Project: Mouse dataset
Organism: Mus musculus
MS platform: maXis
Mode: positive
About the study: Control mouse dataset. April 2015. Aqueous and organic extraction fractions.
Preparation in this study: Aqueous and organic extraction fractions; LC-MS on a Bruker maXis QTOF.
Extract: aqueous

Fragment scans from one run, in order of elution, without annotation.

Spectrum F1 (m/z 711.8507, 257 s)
120.0807 12
129.1004 13
136.0748 100
157.0613 11
157.0954 15
159.0862 17
183.1491 56
185.0919 14
185.1263 13
187.1063 13
199.1756 11
201.0924 11
211.1448 33
213.0855 13
215.1359 11
227.1006 15
229.1549 73
230.1546 20
231.0939 11
249.1222 15
249.1587 79
253.1176 18
277.1551 21
286.1338 21
459.7053 12
573.7765 51
574.2825 27
574.7850 16

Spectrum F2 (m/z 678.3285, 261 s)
110.0702 46
120.0781 49
129.1030 48
136.0757 96
147.1123 35
155.0864 34
159.0865 62
173.1273 44
183.1485 37
187.1077 35
197.1293 47
201.1229 42
207.1166 45
213.0891 48
215.1055 37
215.1360 37
216.0978 35
226.1184 33
229.1198 100
247.0720 48
247.1304 36
256.1397 35
263.1035 52
295.1061 33
326.1729 86
385.2383 37
443.2471 76
514.2665 35

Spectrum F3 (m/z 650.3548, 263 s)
110.0713 100
120.0795 8
136.0736 10
175.1181 31
185.0920 20
187.1085 9
199.1771 8
201.1211 9
213.0862 45
234.1356 34
235.1182 65
236.1204 10
251.1021 11
274.1405 11
288.1439 10
331.0819 13
332.1356 36
350.1453 10
376.1527 9
445.1693 14
463.1813 9
581.8248 26
582.3256 14
601.4037 13
641.3502 69
641.8529 51
642.3561 16
650.3542 75

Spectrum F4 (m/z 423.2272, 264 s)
104.0511 31
110.0708 100
129.1017 18
136.0746 15
143.0802 89
147.1129 23
157.0964 16
178.1322 23
180.1013 99
181.1031 20
183.1146 17
185.0911 56
187.1077 31
191.0847 55
201.1223 35
213.0857 81
215.1011 15
223.1548 67
234.1197 21
251.1499 63
252.1471 15
260.1960 25
301.1501 17
303.1694 21
330.1292 33
348.1607 17
366.1745 19
397.2542 22

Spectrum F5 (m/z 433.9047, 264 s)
110.0707 55
116.0703 14
120.0793 12
136.0753 50
156.1124 26
158.0918 27
173.1273 78
175.1184 84
185.0912 30
199.1787 32
201.1230 49
213.0863 41
214.0892 14
217.1078 18
227.1750 17
229.1555 12
234.1343 56
235.1186 100
236.1238 15
251.1023 13
271.1757 40
288.1447 35
288.2018 38
332.1339 88
333.1382 23
350.1455 12
401.2867 52
402.2854 21

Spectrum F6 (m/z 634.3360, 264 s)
104.0521 56
110.0719 26
120.0825 59
129.1026 50
130.0829 21
136.0741 37
147.1129 28
173.1289 50
183.1145 35
185.1301 22
187.0706 20
187.1060 30
201.1220 100
213.0877 33
229.1178 29
235.1084 25
247.1115 22
251.1502 47
260.2010 20
274.1131 26
312.1572 27
330.1646 20
397.2527 30
427.1802 43
468.7616 27
469.2553 30
505.2092 20
632.3148 22

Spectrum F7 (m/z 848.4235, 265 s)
187.1068 33
201.1237 22
213.0876 15
215.1015 90
216.1049 14
218.1496 11
229.1187 35
269.1512 11
312.1552 18
314.1709 15
328.1865 23
344.1446 50
345.1462 13
426.2011 19
427.1991 11
429.1947 39
443.2122 100
444.2151 29
487.2504 32
488.2510 11
514.2864 26
515.2846 11
542.2807 42
543.2864 14
577.7868 13
616.2940 19
617.3047 10
848.4227 14

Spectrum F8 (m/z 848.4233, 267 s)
187.1067 39
201.1236 28
213.0875 18
215.1019 83
229.1173 37
312.1520 17
314.1664 19
328.1838 43
344.1449 45
358.1633 12
372.1761 13
426.1968 23
427.2001 11
429.1967 24
430.2176 18
443.2119 100
444.2164 27
487.2499 32
488.2480 12
514.2872 28
542.2776 65
543.2790 15
577.7852 18
578.2891 15
616.2924 20
729.3578 12
843.4188 13
848.4207 16

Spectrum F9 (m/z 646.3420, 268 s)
110.0699 76
129.1028 53
136.0737 58
155.0817 46
156.0750 36
169.1358 42
183.1127 35
185.0914 48
187.1047 100
197.1284 34
199.1756 41
201.0958 35
201.1220 71
203.1005 37
213.0868 77
215.1030 67
217.0839 34
229.1158 80
230.1175 36
241.0857 51
244.1325 37
312.1566 36
332.1371 41
344.1427 48
426.1981 50
443.2095 35
543.3036 35
641.3457 71

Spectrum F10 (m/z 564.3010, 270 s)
102.0516 9
120.0801 97
121.0836 6
127.0849 9
129.1016 15
130.1051 8
136.0750 10
143.1161 8
147.1138 8
155.0788 13
159.0912 11
173.1280 7
187.1075 100
188.1088 11
201.1214 11
203.1400 14
211.1397 6
213.0877 8
215.1034 65
216.1031 10
229.1281 7
233.1639 35
261.1592 8
317.1425 12
362.1699 32
363.1752 6
387.2390 8
400.2271 6

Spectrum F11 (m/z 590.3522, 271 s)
102.0531 20
110.0700 19
120.0786 14
136.0750 52
159.0939 18
171.1143 15
181.0602 22
183.1487 100
184.1530 13
185.1654 18
187.1432 15
201.1205 20
211.1442 76
212.1457 15
215.1369 22
216.0955 14
217.0814 26
217.1275 21
217.1522 20
245.0752 20
245.1311 20
249.1576 27
261.1248 20
277.1540 25
314.2066 62
315.2116 22
360.1498 14
374.1692 17

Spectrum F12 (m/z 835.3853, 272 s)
120.0793 19
136.0753 42
157.0949 12
175.1227 15
187.1061 22
201.1219 26
213.0856 16
221.1264 54
222.1301 18
229.1152 25
229.1539 13
244.0896 13
249.1233 100
249.1535 21
250.1278 25
265.1172 17
277.1260 13
277.1539 38
293.1135 58
294.1152 15
311.1245 15
362.2074 62
474.1868 31
497.2594 13
525.2620 25
584.7982 13
654.2996 20
835.3841 14

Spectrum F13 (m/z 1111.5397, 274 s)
243.1056 7
276.1387 7
297.1205 7
300.1537 7
410.1992 6
427.2290 7
428.2164 6
445.2405 19
461.2112 8
518.2374 7
520.2412 9
575.2822 7
592.3019 9
639.3162 7
649.3229 6
667.3113 10
668.3119 6
682.2879 8
795.3632 25
796.3708 10
812.3908 9
892.3806 9
909.4079 8
963.4290 12
980.4489 17
981.4542 10
1094.5247 8
1111.5385 100

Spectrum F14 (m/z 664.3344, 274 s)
110.0689 38
120.0803 46
129.1012 53
136.0741 33
155.0807 41
157.0965 43
159.0881 30
159.1114 58
175.1158 33
185.0921 54
187.1064 94
201.1228 45
213.0857 35
215.1014 66
242.1150 32
244.1609 34
247.1353 42
284.1243 55
295.0959 100
296.1005 62
302.1311 30
313.1072 42
369.2269 36
383.1913 39
427.1787 46
487.8075 36
560.3058 38
622.0308 42

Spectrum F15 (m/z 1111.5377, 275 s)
243.1107 7
276.1313 8
297.1169 6
300.1551 7
333.1526 7
365.1809 6
428.2190 6
445.2360 14
497.2202 7
518.2332 10
520.2442 7
554.2274 6
592.3077 6
632.3022 6
639.3078 8
649.3281 6
667.3107 9
795.3664 14
796.3627 7
812.3873 8
892.3753 6
909.4025 7
963.4196 11
980.4474 17
981.4415 6
1093.5382 6
1094.5211 7
1111.5375 100

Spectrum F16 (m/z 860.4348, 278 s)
129.1015 22
136.0753 33
185.0917 22
200.1393 33
201.1234 24
213.0865 47
229.1172 42
284.1574 23
300.1491 28
312.1510 42
344.1483 23
415.1809 45
426.1955 36
487.2512 58
494.2506 24
514.2427 27
539.2724 27
577.7858 100
578.2863 55
578.7940 32
610.3608 28
616.3027 27
617.2900 25
650.2846 21
663.3287 24
712.8573 29
725.3658 27
843.4139 30

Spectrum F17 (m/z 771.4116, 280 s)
101.0669 45
120.0792 100
129.1042 37
136.0761 27
143.1169 29
183.1492 52
197.1276 28
201.1235 29
211.1435 41
215.1393 37
226.1550 35
229.1555 25
231.1110 32
249.1209 78
259.1046 40
277.1173 46
286.1318 34
311.2094 28
322.1853 29
387.1679 39
405.1743 37
406.1810 32
435.2321 26
552.2806 40
569.3171 38
570.3666 47
699.3776 28
771.4196 27

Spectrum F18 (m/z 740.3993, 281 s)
102.0533 50
120.0800 53
136.0752 82
143.1170 26
159.0774 29
171.1112 98
175.1185 59
187.0728 27
187.1063 30
228.1301 22
261.1629 20
265.1196 26
272.1607 26
274.1868 40
300.1534 100
301.1622 21
350.1307 35
387.2707 70
407.1519 21
435.2279 21
463.2175 21
500.3510 37
571.3911 30
572.3918 24
590.8268 25
685.4355 58
686.4356 22
740.3973 59

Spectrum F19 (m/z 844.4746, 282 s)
120.0822 68
129.1006 49
136.0739 49
199.1791 55
201.0842 47
212.1037 43
227.1759 43
230.1117 89
231.1661 42
266.1140 45
283.1418 52
284.1368 44
286.1738 55
385.1987 41
397.2048 51
414.2316 79
468.2464 49
469.2538 42
486.2610 45
562.1821 44
596.3103 45
597.2831 48
614.3080 60
669.2703 43
710.3757 47
727.4016 85
733.2693 46
844.4729 100

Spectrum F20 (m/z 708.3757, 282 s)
110.0715 52
120.0812 73
129.1019 45
136.0753 100
171.1106 63
183.1137 27
185.1252 32
186.1234 41
187.1109 29
199.1827 33
213.0841 31
214.1491 28
215.1419 41
227.1031 40
228.1334 41
229.1188 34
243.1678 58
245.1868 34
293.1113 27
299.2047 28
300.2167 27
312.1585 30
343.1597 40
346.1636 29
358.2095 63
378.1594 30
407.1978 33
543.2840 31

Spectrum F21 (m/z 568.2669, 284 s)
110.0693 40
120.0802 98
129.1026 51
136.0752 96
143.1186 33
155.0823 43
166.0859 30
167.0823 49
173.1260 33
175.0896 34
175.1183 34
185.1642 40
187.0721 38
200.1445 45
212.1012 63
213.1207 45
215.1363 29
216.1364 31
229.1528 43
231.1012 35
235.1079 35
263.1430 29
297.1919 100
325.1869 58
343.1645 35
403.2343 30
438.2617 31
501.1970 39

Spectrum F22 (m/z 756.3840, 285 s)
102.0541 39
110.0694 95
120.0809 90
129.1018 50
136.0730 65
155.0783 50
187.1085 54
212.1018 61
229.1177 50
229.1508 47
243.1291 36
251.1028 37
263.0979 42
280.1728 44
283.1723 58
296.1243 36
301.1510 39
302.1429 40
316.1924 44
346.1070 100
399.1937 46
417.2189 37
459.1894 36
460.1804 36
482.2201 37
511.2947 50
528.3093 41
701.3523 51

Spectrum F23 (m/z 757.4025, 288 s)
120.0802 33
129.1006 20
131.0765 20
136.0736 29
155.0796 30
174.0576 28
183.1080 19
191.0832 20
215.1403 19
226.1248 20
229.1513 19
244.1612 23
282.1794 20
289.0875 25
291.2062 20
300.1533 36
326.1693 32
329.1815 25
344.1982 19
346.1053 100
348.1663 19
431.1913 19
459.1927 42
462.2273 20
478.7746 21
754.4045 36
755.3996 24
757.4092 24

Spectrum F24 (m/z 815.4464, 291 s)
120.0819 28
129.1001 32
136.0743 32
141.1018 26
201.1195 28
212.1006 26
213.1567 28
215.1374 25
229.1182 31
231.0589 27
256.1650 54
293.1039 27
344.1482 64
355.2333 40
373.1357 36
401.2758 24
415.1810 78
458.2275 40
486.2202 100
487.2158 30
571.3040 25
585.2938 28
599.2930 80
600.3027 34
698.3637 56
699.3732 30
813.4015 32
815.4342 28

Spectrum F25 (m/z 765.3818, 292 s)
110.0690 31
120.0794 35
129.1005 44
136.0757 54
137.0767 29
175.1182 29
183.1498 26
193.0967 36
199.1460 28
201.1220 37
212.1041 33
213.0867 90
214.1189 26
215.1394 64
227.1031 32
229.1212 30
229.1568 37
243.1331 100
244.1365 25
300.1547 70
322.1313 25
326.1703 52
439.1861 41
441.2058 28
470.3048 26
491.2952 33
503.2951 31
512.2751 25

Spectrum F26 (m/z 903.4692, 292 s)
116.0677 18
120.0792 33
129.1036 34
136.0785 20
143.0804 41
156.0744 18
159.0927 20
195.1059 20
197.1265 29
216.1030 25
229.1204 25
241.0752 19
242.1173 29
264.1179 18
288.1985 18
313.1492 41
344.1373 24
429.1931 20
443.2132 27
543.2785 17
601.3778 19
764.3931 20
782.4059 100
782.8995 37
783.4078 39
832.4166 18
893.4709 27
903.4819 23

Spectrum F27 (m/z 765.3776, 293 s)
101.0674 42
110.0709 40
120.0797 59
129.0991 53
136.0743 100
159.0876 31
159.1124 23
175.1171 45
187.0709 31
187.1041 30
201.1257 37
212.0978 25
213.0889 26
214.1190 23
214.1502 25
215.1362 54
227.1028 41
243.1325 67
244.1329 29
261.1215 24
288.1115 24
300.1543 35
315.1562 24
326.1700 34
328.1363 24
433.2225 26
503.2992 24
611.2917 29

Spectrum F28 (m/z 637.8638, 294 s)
120.0799 9
129.1010 7
136.0752 22
159.0923 13
171.1477 18
173.1268 8
175.1181 12
185.1645 10
199.1434 18
199.1793 75
200.1815 9
201.1219 8
213.1582 15
227.1741 100
228.1774 17
230.1097 8
256.1426 11
284.1392 14
286.1474 8
303.1780 11
326.2409 30
327.2453 10
344.1826 12
362.2093 8
385.1855 10
387.1967 8
404.2238 8
425.7112 10

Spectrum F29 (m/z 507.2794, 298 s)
110.0712 14
120.0792 28
131.0831 12
136.0731 18
160.0769 11
161.0928 14
166.0847 13
175.0833 11
175.1207 11
183.1130 12
183.1436 11
184.1136 11
201.1223 100
202.1257 13
209.1309 19
223.1112 30
229.1174 36
234.1201 13
235.1088 35
243.1321 12
243.1690 33
262.1242 13
263.1021 12
279.1705 25
331.1422 12
376.1454 12
451.1771 11
505.3161 14

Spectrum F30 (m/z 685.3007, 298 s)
110.0705 34
120.0816 26
129.1022 42
136.0753 30
183.1480 16
185.0929 25
185.1298 17
187.1071 20
201.1220 31
207.1117 23
213.1575 19
217.1349 16
223.1080 20
228.1308 22
229.1148 16
231.1140 17
282.1801 26
302.1547 17
320.1601 100
321.1622 20
531.7255 16
554.2084 16
617.3660 18
622.0248 35
623.0083 16
663.3195 17
683.3380 25
685.3051 25

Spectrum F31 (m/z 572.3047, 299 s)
110.0714 51
129.1022 38
132.1001 27
136.0734 50
159.0871 25
175.1177 23
183.1478 24
187.1069 30
197.1303 24
201.1222 57
211.1422 31
213.0880 27
215.1322 39
227.1759 38
234.1337 47
235.1178 100
236.1215 34
245.1865 40
294.1878 25
314.1556 33
332.1375 68
376.1509 26
377.1709 27
384.6706 47
385.1734 25
445.1752 31
485.1969 25
513.2053 31

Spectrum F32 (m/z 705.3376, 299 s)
110.0699 68
120.0807 84
129.1030 100
132.1031 40
136.0769 75
159.0927 51
161.0591 39
169.0983 47
171.1127 51
186.1243 76
187.0715 55
195.0771 42
197.1295 40
199.1072 45
201.1229 45
214.1173 48
216.0941 44
223.1049 42
226.1535 37
229.1530 59
230.1147 87
233.0997 42
249.1242 56
328.1906 53
331.1667 52
443.1763 37
536.2595 36
703.3459 37

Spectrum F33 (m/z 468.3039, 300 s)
93.0452 9
110.0698 64
111.0683 9
112.0829 9
114.0871 10
120.0797 40
121.0722 9
129.1081 10
135.0756 9
156.0762 100
173.1283 8
180.1003 9
187.1037 9
199.1450 9
199.1791 10
215.1368 9
227.1759 14
229.1152 10
238.0587 9
251.1210 9
256.1385 10
284.1461 10
296.1976 11
303.1688 9
423.2739 11
428.2066 9
466.2912 17
468.3032 54

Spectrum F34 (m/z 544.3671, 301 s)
110.0700 17
120.0787 20
129.0984 18
130.0895 12
136.0750 16
141.1053 14
159.0902 21
159.1129 34
169.0970 14
173.1257 16
174.1298 11
187.1049 38
188.1083 13
199.1810 18
201.1221 52
227.1743 30
228.1299 16
233.1630 11
245.1843 40
282.1814 100
283.1864 13
300.1869 51
314.2023 15
385.2788 28
387.1401 13
387.1997 14
485.2583 12
541.3076 11

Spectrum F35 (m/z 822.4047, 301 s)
110.0718 32
120.0835 59
129.1025 53
155.0789 37
159.0889 58
201.0921 41
201.1216 30
219.0801 36
226.1251 39
229.1451 33
235.1138 34
244.1649 46
245.0755 32
254.1519 32
283.1874 32
303.1021 33
316.1475 31
362.1461 42
377.1890 31
394.2092 36
418.1241 68
451.2226 34
486.2745 32
542.2372 33
600.2407 31
732.3234 36
776.4089 35
822.4080 100

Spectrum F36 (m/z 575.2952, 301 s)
110.0719 21
120.0810 100
121.0838 17
129.1014 29
130.0633 29
130.0954 17
136.0747 20
147.1136 20
159.0921 29
175.1165 25
187.1071 32
201.1248 21
215.1364 21
219.1458 20
233.1663 77
234.1689 23
235.1192 38
261.1584 45
286.1501 29
302.1129 20
303.1760 17
332.1397 39
342.1930 17
377.1513 18
454.2295 17
489.2546 49
503.2537 16
562.2632 18

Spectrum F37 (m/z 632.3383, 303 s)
102.0536 35
110.0712 47
120.0798 94
129.1011 81
130.0649 38
130.0849 41
136.0759 73
159.0872 60
169.0947 33
173.1267 37
183.1125 51
200.1420 58
201.1198 36
211.1047 54
212.1017 76
217.0815 46
225.0940 38
233.1619 50
235.1138 38
274.1420 33
351.2020 100
359.1744 40
431.2381 34
472.2469 37
508.2108 38
518.7725 47
519.2823 40
554.2111 34

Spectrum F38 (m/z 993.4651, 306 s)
110.0714 31
119.0810 40
120.0788 72
126.0227 34
129.1021 43
136.0760 35
171.1117 30
212.1009 31
225.0996 36
230.1143 89
265.1603 32
294.1772 42
342.1443 29
390.2429 34
462.2603 29
480.2848 31
483.2608 29
518.2618 32
572.2125 31
580.2396 31
681.3396 43
707.3605 32
755.8657 33
878.9164 100
879.4120 100
975.4055 30
990.5093 39
993.4735 70

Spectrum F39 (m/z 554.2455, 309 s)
103.0519 8
110.0711 10
120.0790 21
129.1004 12
156.0782 8
165.0998 17
185.0910 9
185.1644 43
195.1214 8
197.1281 8
213.1595 49
215.1418 13
240.1442 10
245.1874 15
276.1323 12
279.1637 11
312.2269 18
337.1493 8
369.2047 9
453.3019 8
500.2245 8
501.2466 8
511.2247 8
518.2195 32
536.2338 41
537.2496 20
538.2314 10
554.2447 100

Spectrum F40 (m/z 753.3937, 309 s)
101.0715 47
102.0519 41
120.0806 100
121.0804 36
129.0610 52
129.1028 67
130.0845 39
136.0729 42
157.1344 45
169.1321 40
173.1261 40
187.1089 36
201.1212 50
203.0678 37
212.1010 50
213.1004 37
213.1609 35
217.0778 44
226.1218 36
229.1530 37
240.1004 39
244.1628 38
259.1102 40
285.1308 38
297.1871 41
325.1777 48
484.2331 37
506.2110 36

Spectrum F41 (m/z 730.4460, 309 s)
110.0707 22
120.0790 17
129.1053 23
136.0753 20
147.0738 23
173.1249 35
183.1467 23
211.1457 33
212.0986 16
212.1508 17
215.1365 18
229.1531 16
233.1658 26
242.1479 15
244.0998 15
260.1601 35
261.1577 29
284.1587 15
300.1461 16
324.2287 44
337.2489 15
358.2133 25
470.2959 100
471.2961 23
573.3237 14
584.3699 18
617.3589 20
656.2311 14

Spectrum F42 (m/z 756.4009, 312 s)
110.0691 62
120.0804 37
129.0994 100
141.1040 50
169.0959 50
169.1330 54
173.1244 44
197.1268 49
201.1231 39
211.1446 46
212.1079 39
223.1541 52
227.1013 69
228.1302 38
242.1490 57
316.1690 46
317.1788 37
326.1732 40
453.1940 39
501.2346 46
501.7380 57
510.2474 41
550.2939 53
621.3351 40
678.3554 60
741.8705 58
742.3760 64
753.3619 48

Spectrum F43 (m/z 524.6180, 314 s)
129.1018 37
130.0648 83
136.0741 39
147.1122 71
159.0903 100
169.1308 37
175.1129 36
177.1008 36
186.1249 42
198.1311 48
199.1793 68
201.1239 37
205.1014 36
212.0634 43
215.1371 51
216.1018 37
217.1351 37
229.0990 38
245.0783 65
260.1977 57
265.1299 46
288.1276 80
316.1256 72
336.1848 40
429.2122 56
430.1798 40
502.3253 42
508.2780 36

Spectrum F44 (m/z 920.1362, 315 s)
102.0534 44
129.1013 71
130.0855 40
159.0742 63
185.0876 50
186.1216 55
187.0705 76
212.1020 51
215.1011 36
216.0987 76
244.0901 47
260.1963 40
262.1186 39
270.1115 68
288.1193 56
325.1795 40
384.1509 64
385.1390 41
402.1612 88
462.2659 40
473.2299 60
484.1992 41
501.2290 100
502.2393 47
520.2608 38
812.4680 42
812.9650 36
813.4677 37

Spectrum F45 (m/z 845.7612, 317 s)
101.0685 21
104.0519 30
110.0697 24
120.0798 23
129.1012 93
136.0745 30
149.0723 32
157.0972 20
173.1275 26
175.1189 22
187.1441 37
201.1219 18
215.1385 34
229.1197 20
240.1316 19
243.0794 27
243.1341 31
260.1066 100
261.1085 20
300.1202 20
373.1908 59
383.1577 18
401.1664 20
453.8066 23
494.1804 20
668.9001 20
669.4062 18
796.9969 20

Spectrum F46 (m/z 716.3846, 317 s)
110.0697 34
120.0793 100
129.1019 51
130.0870 23
136.0768 55
157.0997 23
173.1274 87
175.1151 31
181.0991 27
183.1141 28
187.1067 23
187.1408 23
201.0851 24
201.1249 36
212.1021 28
215.1346 27
228.1332 28
240.1314 39
260.1087 23
263.1360 23
276.1659 52
362.0973 25
375.2342 72
481.2573 25
488.3123 25
602.3481 23
630.3361 29
657.3427 23

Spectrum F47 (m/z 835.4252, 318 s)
110.0689 17
120.0797 46
126.0216 24
129.1011 49
136.0746 33
147.1147 15
169.1295 14
173.1284 47
187.1453 15
197.1282 16
201.1242 26
203.1028 100
204.1019 28
212.1002 24
217.0781 16
229.1182 21
242.1510 20
258.1266 14
344.1353 15
350.1724 18
362.0922 18
520.2816 16
524.2857 14
589.2700 14
601.3038 18
654.3811 18
673.3958 25
743.3730 14

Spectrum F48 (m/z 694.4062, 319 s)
102.0527 39
104.0530 32
110.0702 43
120.0807 60
126.0190 35
129.1016 53
130.0876 32
136.0742 53
147.1138 46
157.0952 32
169.1030 38
173.0912 31
173.1286 42
175.0873 53
191.1174 36
199.1812 90
211.1484 34
227.1715 100
240.1311 36
242.1510 39
254.1544 32
258.1033 36
260.1938 31
314.1409 32
334.1509 33
557.3699 35
581.3290 45
604.8837 38

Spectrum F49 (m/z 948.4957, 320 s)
104.0545 25
110.0696 38
120.0813 43
129.0998 89
136.0744 43
147.1091 21
173.1278 87
185.1610 24
187.1444 32
201.0913 22
201.1232 44
209.0891 25
215.1411 48
243.1301 21
245.1304 32
260.1089 36
263.1396 22
315.0943 25
370.1851 29
373.1734 36
416.2203 22
458.2570 23
463.2516 100
464.2570 25
480.2582 29
654.6273 26
796.9883 24
859.1704 22

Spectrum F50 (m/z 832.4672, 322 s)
110.0694 15
120.0819 25
129.1013 16
136.0755 36
169.1314 53
197.1272 79
201.1217 16
203.1031 17
211.1446 17
215.1370 15
223.1073 84
251.1019 100
252.1086 24
270.1067 23
310.2100 40
346.1732 18
364.1855 32
405.1819 14
496.2685 23
560.3012 14
587.2721 17
650.8793 39
651.3823 32
651.8750 17
673.3934 21
674.3934 16
707.4211 22
746.3706 16

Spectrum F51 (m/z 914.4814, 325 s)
120.0798 14
129.1019 15
155.0809 13
155.1168 8
173.0917 21
173.1277 100
174.1321 11
183.1497 8
187.1068 26
201.0860 19
201.1227 46
212.1017 22
219.0804 9
244.1309 11
247.0751 8
269.1214 8
276.1612 8
302.1385 10
359.1667 10
360.1759 9
362.1001 15
454.2660 16
472.2511 8
481.1716 8
533.2609 9
676.3239 8
800.9268 10
801.4231 12
